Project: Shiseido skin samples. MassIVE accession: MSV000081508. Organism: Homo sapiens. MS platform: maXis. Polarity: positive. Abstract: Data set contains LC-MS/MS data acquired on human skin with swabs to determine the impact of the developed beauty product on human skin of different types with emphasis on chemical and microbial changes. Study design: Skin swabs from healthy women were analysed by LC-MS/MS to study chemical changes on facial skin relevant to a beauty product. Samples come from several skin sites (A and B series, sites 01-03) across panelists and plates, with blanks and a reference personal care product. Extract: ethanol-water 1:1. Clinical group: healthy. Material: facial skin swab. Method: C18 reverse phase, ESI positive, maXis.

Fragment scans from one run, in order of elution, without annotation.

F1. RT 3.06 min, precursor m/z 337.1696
221.9168 66
240.1218 94
259.9056 67
267.9062 62
272.8877 64
279.8859 67
289.0250 73
298.8887 61
307.8946 56
308.9122 56
309.9172 84
310.8856 64
320.8972 100
328.0792 57

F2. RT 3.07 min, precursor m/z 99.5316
79.0159 38
80.9913 9
88.0245 100
88.0768 4
96.9417 3
97.0276 95
97.0778 4

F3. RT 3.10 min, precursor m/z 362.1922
133.0895 2
188.1060 2
210.1228 1
233.9297 1
251.0940 1
281.0994 1
285.1861 1
337.6770 2
350.8989 1
351.2043 1
351.7092 2
359.6819 4
360.1841 4
362.1901 100

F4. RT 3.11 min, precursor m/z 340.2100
89.0600 100
107.0711 24
133.0918 59
177.1060 24
178.1177 34
210.0531 23
242.1069 26
245.0646 28
246.8808 26
247.8551 24
266.9819 25
283.9098 27
292.9022 34
307.9688 25

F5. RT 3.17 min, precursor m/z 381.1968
89.0607 16
133.0851 8
166.0933 6
188.1031 5
218.0955 10
233.0778 6
271.1321 7
277.0968 12
283.1755 6
284.1380 5
359.1808 16
359.6898 16
373.2163 20
381.1940 100

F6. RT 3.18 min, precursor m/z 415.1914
207.0519 19
233.0702 39
269.9153 26
277.0919 19
326.8236 16
368.8868 37
381.1938 14
384.1976 18
387.8963 22
390.8261 14
392.1865 100
392.6926 53
393.6932 18
396.8758 27

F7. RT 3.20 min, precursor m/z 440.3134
233.0711 14
251.0792 27
277.0930 14
348.6630 13
406.2186 83
406.7182 80
414.1933 15
414.7031 100
415.2007 72
415.7036 32
416.1958 23
416.7018 13
434.3327 10
440.3179 39

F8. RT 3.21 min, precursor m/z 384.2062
87.0434 4
89.0600 83
102.0655 5
107.0705 9
133.0862 100
146.0945 5
155.0989 14
164.1020 4
177.1120 76
178.1143 5
221.1395 18
239.1526 7
283.1759 10
284.1718 5

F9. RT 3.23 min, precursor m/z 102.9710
84.9599 100
85.0026 17
88.0225 43
97.1310 5
100.0315 27
102.9709 57

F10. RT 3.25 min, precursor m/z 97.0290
78.9334 15
78.9974 100
95.0115 86

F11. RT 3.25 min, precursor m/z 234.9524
87.0487 2
113.0465 6
119.0814 3
145.9767 6
189.0457 9
198.9288 11
202.9489 6
205.9952 4
207.0600 8
216.9405 15
218.9455 6
224.0073 7
234.9512 100

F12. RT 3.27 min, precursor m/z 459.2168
189.0430 8
207.0550 9
233.0701 20
251.0789 20
277.0973 10
348.1602 5
370.1721 4
414.1984 11
414.7057 5
425.2251 16
425.7261 8
436.2133 100
436.7162 34
437.2132 12

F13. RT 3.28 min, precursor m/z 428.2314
89.0598 4
133.0858 4
164.1036 1
177.1133 2
188.1041 1
210.1206 1
221.1407 1
232.1292 1
417.2387 1
417.7387 2
425.2253 1
425.7278 5
426.2258 4
428.2294 100

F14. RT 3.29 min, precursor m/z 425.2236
80.0533 5
89.0610 17
102.0698 5
133.0858 35
177.1138 13
199.1289 7
210.1163 7
211.1842 8
227.1749 10
233.0714 9
293.1420 6
403.2150 6
417.2438 10
425.2202 100

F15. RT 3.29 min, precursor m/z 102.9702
84.9590 100
85.0093 15
88.0232 23
98.0345 27
102.9711 32

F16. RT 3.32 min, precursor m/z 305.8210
152.0566 3
189.0493 6
196.0898 6
207.0541 5
233.0696 13
234.0874 2
240.1126 6
251.0802 4
262.1259 4
271.1378 3
277.0958 9
278.0974 4
303.1103 3
305.8201 100

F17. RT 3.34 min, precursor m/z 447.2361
89.0832 25
133.1234 100
174.1245 19
177.1594 67
189.0915 20
210.1705 25
233.1273 16
240.1741 18
251.1457 18
321.2080 32
403.8144 16
425.3365 23
425.8344 34
439.3678 39

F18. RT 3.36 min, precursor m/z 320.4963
152.0992 45
174.1200 54
189.0911 51
196.1388 29
207.1082 46
218.1533 70
233.1336 73
240.1773 70
251.1449 91
259.1554 26
262.1965 31
271.1990 23
277.1702 100
284.2101 36

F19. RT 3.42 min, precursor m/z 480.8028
89.0600 45
117.0931 10
133.0865 100
134.0895 17
166.0908 23
177.1117 65
188.1063 18
210.1170 26
221.1371 35
232.1352 13
254.1431 10
283.1778 17
327.2062 14
464.8677 11

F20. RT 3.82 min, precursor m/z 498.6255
89.0596 88
133.0858 100
134.0945 11
146.0916 29
155.1006 18
168.1115 12
177.1118 68
199.1262 12
221.1428 18
265.1654 12
283.1711 18
327.2013 10
349.1810 9
496.5976 14

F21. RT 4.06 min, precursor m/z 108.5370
79.0209 34
87.0041 100
88.0167 59
89.9676 31
90.9477 45
97.0280 59
98.8514 5

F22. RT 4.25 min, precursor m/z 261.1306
97.9293 1
99.9873 8
173.1287 7
191.8808 2
196.9442 5
212.9106 5
237.1277 6
252.9081 7
259.2035 6
261.1313 100

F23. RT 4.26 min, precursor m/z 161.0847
84.9581 39
97.9906 16
120.9815 13
125.0570 3
125.9872 14
143.9982 100
148.9841 14
152.0697 18
152.1476 17
156.0328 12

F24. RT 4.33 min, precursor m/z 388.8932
256.8782 36
281.0824 18
292.8199 17
292.8990 20
298.8351 23
310.9172 53
314.8419 47
315.8526 26
334.8657 28
353.8643 19
357.7029 17
368.8880 19
370.8870 37
388.8942 100

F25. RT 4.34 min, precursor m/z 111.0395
78.0010 35
79.0165 27
87.0029 25
88.0252 100
91.0280 29
99.0234 17

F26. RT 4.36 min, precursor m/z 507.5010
100.9981 16
133.0849 26
177.1155 20
274.8978 17
301.9138 15
367.7787 16
419.3712 15
433.9376 16
437.2333 15
451.4966 23
498.4932 100
499.0018 17
503.8578 20
505.3356 44

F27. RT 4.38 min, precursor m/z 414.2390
103.0770 25
233.0753 40
276.1921 23
280.8751 31
292.9030 23
306.9054 26
308.9095 24
314.8379 24
370.8562 39
370.9053 26
373.1449 24
378.8693 41
402.9445 23
414.2355 100

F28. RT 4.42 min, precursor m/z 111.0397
74.9762 36
75.9548 24
76.0358 6
84.0436 6
88.0209 100
89.0267 42
97.0298 59
99.9919 14
100.0319 65
111.0393 24

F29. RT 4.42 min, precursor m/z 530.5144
133.0857 99
177.1131 37
329.0519 35
387.1183 39
428.8556 35
436.1871 33
445.8318 44
480.4673 37
498.4950 100
500.9991 35
507.9930 36
511.1561 37
524.2544 37
527.9521 34

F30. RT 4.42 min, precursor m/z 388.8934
242.9056 45
269.1122 35
292.9018 31
314.8709 31
332.8529 73
334.8648 42
337.1079 31
339.4113 40
345.8952 32
351.8636 31
361.8463 30
370.8796 71
372.8811 53
388.8975 100

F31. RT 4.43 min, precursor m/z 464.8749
147.0777 29
285.8568 24
292.1546 24
311.8708 24
329.1905 23
356.7997 28
374.8306 36
393.0750 36
410.8347 27
428.8441 78
446.8582 100
447.8654 24
463.2594 53
464.8726 83

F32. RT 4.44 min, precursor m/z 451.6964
186.9935 9
214.9890 8
221.1453 7
235.1666 7
275.0103 9
367.0125 7
391.0166 8
431.1830 16
431.6807 7
432.1894 8
435.3259 9
440.1879 100
440.6861 46
441.1932 12

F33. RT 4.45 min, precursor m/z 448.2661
117.0901 72
147.1018 39
160.1232 46
202.1065 44
243.8656 46
244.9145 52
262.9227 66
265.0283 41
278.1444 45
280.9347 72
314.8635 43
357.7567 42
414.8607 64
440.1886 100

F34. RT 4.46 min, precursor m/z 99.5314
79.0179 52
82.0284 18
88.0234 100
88.0936 4
91.0260 27
97.0038 17
97.0288 60

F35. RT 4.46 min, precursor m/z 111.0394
74.9764 35
79.0175 100
80.0137 30
87.9718 5
88.0234 42
91.0283 37
99.0169 49
99.1119 11
100.0325 55

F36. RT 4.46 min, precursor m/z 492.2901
104.0758 7
161.1164 7
177.1143 8
189.0509 8
232.9312 8
246.1415 8
265.1682 7
329.1478 7
391.2116 8
409.4994 10
426.5058 9
489.2897 8
489.7784 8
492.2902 100

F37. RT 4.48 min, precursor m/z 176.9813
134.9436 12
158.9677 26
174.9623 15
176.9824 100

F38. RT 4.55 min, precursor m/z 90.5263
79.0175 100
88.0253 63
88.1092 12
88.2077 9
88.3519 5
88.5259 65
88.5873 5

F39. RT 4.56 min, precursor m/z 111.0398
74.9751 34
88.0034 6
88.0234 100
97.0299 20
98.0323 32
99.0197 28
99.8757 4

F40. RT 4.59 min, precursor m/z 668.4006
87.0469 7
118.0967 6
147.1026 6
235.1503 7
265.1703 7
351.9011 6
433.2679 7
442.4430 7
544.9875 6
555.1946 8
615.9927 8
622.2447 6
665.3943 10
668.3975 100

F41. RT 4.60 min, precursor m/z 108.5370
89.9613 100
91.0287 50
97.0312 43
100.0347 41

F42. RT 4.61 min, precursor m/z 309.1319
155.9209 14
177.1231 17
209.0849 14
215.8844 20
239.9356 18
246.8938 24
260.9123 20
269.9129 13
272.8892 52
278.1718 15
278.9163 19
281.8993 15
290.1871 13
309.1292 100

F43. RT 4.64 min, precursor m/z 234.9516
101.0588 17
177.0075 10
198.9355 12
202.9472 22
203.9100 17
207.0526 17
208.9272 13
216.9371 10
232.9516 10
234.9530 100

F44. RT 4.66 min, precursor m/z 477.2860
89.0611 6
103.0772 7
180.1084 6
205.1421 7
283.1735 8
377.2142 6
416.1774 7
425.4926 6
458.8743 6
468.8449 6
474.2817 8
474.7731 6
475.2792 15
477.2868 100

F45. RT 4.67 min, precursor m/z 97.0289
87.2518 100

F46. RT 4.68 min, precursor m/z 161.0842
84.9579 18
102.9701 29
108.0360 11
111.0498 26
131.9709 14
138.0255 19
139.0486 23
142.0155 14
143.9974 100
145.0971 4
146.0377 26
152.0780 43
153.0871 17
156.0367 29

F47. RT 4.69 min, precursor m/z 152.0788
95.0870 58
125.0036 45
129.0606 70
132.0651 62
134.0090 43
138.0192 29
141.0730 100
144.0881 51
150.0811 61
152.0775 60

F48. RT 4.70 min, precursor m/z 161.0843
84.9610 54
102.9714 46
120.9805 21
123.0435 27
125.9900 31
134.0621 7
138.0189 23
143.9968 100
144.0368 23
150.0750 29
152.0751 32
153.9969 23
156.0323 27

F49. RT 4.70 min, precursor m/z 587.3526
103.0765 8
161.1172 6
233.0677 3
267.1737 3
305.1276 3
452.8089 2
468.0985 3
510.8484 3
530.0079 3
537.7884 3
566.7858 4
584.8656 6
585.3806 3
587.3520 100

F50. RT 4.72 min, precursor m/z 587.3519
103.0719 4
147.0970 3
158.0917 3
160.0850 3
161.1143 5
288.1467 3
303.1162 3
428.7024 3
459.2858 3
514.8939 3
584.3483 9
584.8855 7
585.3438 3
587.3488 100

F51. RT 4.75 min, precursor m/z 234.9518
99.9843 21
118.0529 5
191.9506 26
193.9472 21
202.9576 21
206.9119 27
213.1293 18
216.9468 14
218.9053 15
230.9294 32
234.9509 100

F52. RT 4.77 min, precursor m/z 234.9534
164.9106 11
189.0464 21
194.1179 34
198.9325 21
211.9597 24
216.0518 13
216.9443 19
217.9421 13
234.9530 100

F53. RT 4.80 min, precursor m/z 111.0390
79.0188 67
82.9749 9
88.0236 100
91.0262 16
96.9410 23
97.0127 4
97.0306 24
99.0133 20
100.0362 26
111.0387 23

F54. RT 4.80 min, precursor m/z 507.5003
222.1406 40
279.1241 29
323.8507 27
339.4140 33
351.8715 25
395.7945 32
401.3521 28
407.1364 25
408.9906 26
450.3210 25
498.4911 31
499.0084 42
505.3472 56
507.5010 100

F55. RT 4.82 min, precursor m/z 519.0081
248.9123 12
295.1695 12
388.8492 12
395.4839 23
433.9373 13
454.9322 12
487.9629 16
498.4930 59
498.5633 12
498.6711 13
507.4995 100
508.0016 46
516.4973 19
517.2956 26

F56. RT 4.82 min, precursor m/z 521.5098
148.1050 13
301.9337 14
302.9058 13
321.9216 14
377.4333 15
395.4798 13
433.4720 17
469.4881 13
498.4950 60
499.4924 13
507.5006 100
507.9976 22
516.5031 21
519.3292 18

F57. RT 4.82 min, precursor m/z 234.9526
123.0332 5
164.9200 14
197.9415 31
198.9272 8
202.9496 48
203.1291 23
203.9797 24
204.1802 8
211.9729 39
225.9214 35
234.9529 100

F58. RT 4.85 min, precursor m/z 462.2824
85.0680 6
103.0766 8
133.0896 5
224.1310 5
245.1582 6
308.1739 5
350.8694 8
374.8163 8
428.8578 9
445.2677 5
446.8570 14
459.7650 10
460.2797 7
462.2771 100

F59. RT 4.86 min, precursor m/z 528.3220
103.0771 6
133.0845 4
147.1015 4
161.1510 2
329.1899 3
359.1886 2
386.8241 2
459.3222 3
479.2812 2
498.4921 4
507.5156 3
525.3261 5
525.8323 4
528.3203 100

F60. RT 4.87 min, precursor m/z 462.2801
103.0733 9
117.0905 15
133.0818 6
177.1129 8
231.1358 6
246.1405 11
265.0932 10
350.8727 6
410.8366 7
446.8660 12
459.2781 10
459.7725 7
460.2729 12
462.2792 100
